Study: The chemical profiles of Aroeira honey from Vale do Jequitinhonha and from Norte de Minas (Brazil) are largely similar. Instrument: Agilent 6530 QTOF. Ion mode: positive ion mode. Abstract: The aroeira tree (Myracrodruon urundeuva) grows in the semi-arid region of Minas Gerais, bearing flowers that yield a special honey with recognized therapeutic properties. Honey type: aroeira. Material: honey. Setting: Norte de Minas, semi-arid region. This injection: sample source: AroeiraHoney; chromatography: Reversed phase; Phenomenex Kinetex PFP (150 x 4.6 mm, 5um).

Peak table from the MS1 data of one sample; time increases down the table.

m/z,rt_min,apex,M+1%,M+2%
273.126,10.42,1.2e3,-,-
305.158,10.42,1.0e3,-,-
189.127,10.43,2.8e3,-,-
165.127,10.43,2.3e3,-,-
207.099,10.43,2.1e3,-,-
147.116,10.43,1.7e3,-,-
161.132,10.43,1.5e3,-,-
321.097,10.43,1.5e3,-,-
186.148,10.43,1.3e3,-,-
285.225,10.43,1.3e3,-,-
288.121,10.43,1.2e3,-,-
423.166,10.43,1.1e3,-,-
127.073,10.43,1.0e3,-,-
293.125,10.43,1.0e3,-,-
369.062,10.43,1.0e3,-,-
365.109,10.43,9.9e2,-,-
241.040,10.44,9.7e2,-,-
167.106,10.44,9.7e2,-,-
200.060,10.45,2.5e3,-,-
335.101,10.45,2.0e3,-,-
351.172,10.45,1.6e3,36,-
249.110,10.45,1.3e3,-,-
261.127,10.45,1.3e3,-,-
185.070,10.45,1.2e3,-,-
131.085,10.45,1.1e3,-,-
195.033,10.46,2.7e3,-,-
219.060,10.46,2.0e3,-,-
503.306,10.46,1.7e3,-,-
328.145,10.46,1.0e3,-,-
520.332,10.46,1.6e3,-,-
211.005,10.46,1.6e3,-,-
229.017,10.46,1.6e3,-,-
167.062,10.46,1.2e3,-,-
407.224,10.46,1.0e3,-,-
263.129,10.47,2.7e3,-,-
343.173,10.47,2.2e3,-,-
197.073,10.47,2.0e3,-,-
365.102,10.47,1.4e3,-,-
124.991,10.47,1.3e3,-,-
267.115,10.47,1.1e3,-,-
